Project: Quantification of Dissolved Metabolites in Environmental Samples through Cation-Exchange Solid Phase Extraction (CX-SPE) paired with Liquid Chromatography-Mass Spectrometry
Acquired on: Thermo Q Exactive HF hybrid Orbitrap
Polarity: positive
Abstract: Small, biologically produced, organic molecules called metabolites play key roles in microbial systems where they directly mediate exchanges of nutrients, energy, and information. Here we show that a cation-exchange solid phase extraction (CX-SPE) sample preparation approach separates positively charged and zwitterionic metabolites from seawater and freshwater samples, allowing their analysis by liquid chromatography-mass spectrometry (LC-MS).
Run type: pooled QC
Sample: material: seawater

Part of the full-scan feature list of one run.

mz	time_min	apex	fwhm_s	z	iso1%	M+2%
343.296	2.02	6.8e4	26	-	-	-
248.186	2.02	4.7e4	7	-	-	-
498.401	2.02	4.7e4	15	-	-	-
185.118	2.02	3.9e4	8	-	-	-
260.959	2.02	3.9e4	4	-	-	-
316.175	2.02	3.7e4	24	-	-	-
466.982	2.02	3.3e4	4	-	-	-
284.978	2.02	3.3e4	4	-	-	-
470.370	2.02	2.6e4	10	-	-	-
667.162	2.03	5.3e4	7	-	-	-
446.260	2.03	4.8e4	8	-	-	-
202.144	2.03	3.0e4	4	-	-	-
195.113	2.03	2.9e4	12	-	-	-
212.899	2.03	2.8e4	15	-	-	-
298.156	2.03	2.8e4	7	-	-	-
358.234	2.03	2.7e4	15	-	-	-
109.065	2.03	2.3e4	8	-	-	-
120.066	2.03	2.0e4	10	-	-	-
284.207	2.05	8.0e4	7	-	-	-
192.102	2.05	4.6e4	25	-	-	-
273.058	2.05	3.8e4	7	-	-	-
680.480	2.05	2.4e4	11	-	-	-
511.397	2.06	5.8e4	15	-	-	-
355.102	2.06	3.3e4	25	-	-	-
198.160	2.06	2.9e4	6	-	-	-
124.112	2.06	2.7e4	11	-	-	-
436.343	2.06	2.3e4	10	-	-	-
399.972	2.06	2.1e4	11	-	-	-
127.021	2.08	3.8e4	5	-	-	-
236.082	2.08	3.0e4	6	-	-	-
114.067	2.08	2.7e4	12	-	-	-
113.060	2.08	2.3e4	13	-	-	-
174.092	2.09	5.2e4	12	-	-	-
153.102	2.09	4.2e4	35	-	-	-
229.199	2.09	2.9e4	17	-	-	-
112.062	2.09	2.9e4	8	-	-	-
171.055	2.09	2.4e4	5	-	-	-
177.102	2.09	2.4e4	7	-	-	-
108.081	2.11	5.7e4	24	-	-	-
198.055	2.11	3.5e4	8	-	-	-
276.144	2.11	3.3e4	4	-	-	-
374.238	2.11	3.3e4	5	-	-	-
371.092	2.11	3.0e4	11	-	-	-
199.152	2.11	2.1e4	5	-	-	-
134.071	2.13	4.9e4	21	-	-	-
353.207	2.13	4.2e4	59	-	-	-
274.213	2.13	3.0e4	4	-	-	-
590.064	2.13	3.0e4	16	-	-	-
194.064	2.14	1.0e5	8	-	-	-
402.234	2.14	9.8e4	8	1	34	-
442.058	2.14	7.5e4	7	-	-	-
164.107	2.14	6.7e4	19	-	-	-
177.112	2.14	6.2e4	8	-	-	-
151.087	2.14	5.7e4	39	-	-	-
458.025	2.14	4.1e4	23	-	-	-
372.961	2.14	3.0e4	18	-	-	-
136.971	2.14	2.5e4	7	-	-	-
244.264	2.14	2.3e4	17	-	-	-
271.996	2.16	6.4e4	5	-	-	-
143.118	2.16	4.1e4	22	-	-	-
228.105	2.16	3.8e4	7	-	-	-
653.146	2.16	3.6e4	5	-	-	-
340.259	2.16	3.2e4	6	-	-	-
398.125	2.16	2.6e4	27	-	-	-
449.338	2.16	2.6e4	15	-	-	-
260.128	2.16	2.4e4	7	-	-	-
224.100	2.16	2.3e4	7	-	-	-
294.033	2.16	2.3e4	9	-	-	-
122.060	2.17	4.3e4	29	-	-	-
117.066	2.17	2.6e4	6	-	-	-
204.102	2.17	2.1e4	8	-	-	-
214.050	2.19	7.9e4	8	-	-	-
200.071	2.19	7.2e4	8	-	-	-
178.086	2.19	5.2e4	11	-	-	-
136.100	2.19	3.8e4	6	-	-	-
131.061	2.19	3.4e4	5	-	-	-
331.201	2.19	2.3e4	5	-	-	-
313.143	2.19	2.3e4	11	-	-	-
229.155	2.19	2.0e4	5	-	-	-
81.070	2.19	2.0e4	5	-	-	-
119.086	2.19	1.9e4	12	-	-	-
257.027	2.20	4.2e4	4	-	-	-
180.066	2.20	4.1e4	7	-	-	-
206.081	2.20	2.2e4	7	-	-	-
202.087	2.22	6.1e4	8	-	-	-
272.233	2.22	3.0e4	4	-	-	-
151.033	2.22	2.8e4	6	-	-	-
216.159	2.24	9.3e4	12	-	-	-
188.071	2.24	6.9e4	7	-	-	-
90.038	2.24	6.6e4	5	-	-	-
137.071	2.24	6.2e4	8	-	-	-
120.081	2.24	5.7e4	10	-	-	-
252.123	2.24	5.6e4	9	-	-	-
169.086	2.24	5.4e4	4	-	-	-
155.107	2.24	5.1e4	5	-	-	-
238.144	2.24	4.6e4	38	-	-	-
224.092	2.24	3.9e4	14	-	-	-
163.087	2.24	3.9e4	16	-	-	-
105.070	2.24	3.8e4	8	-	-	-
162.103	2.24	3.7e4	34	-	-	-
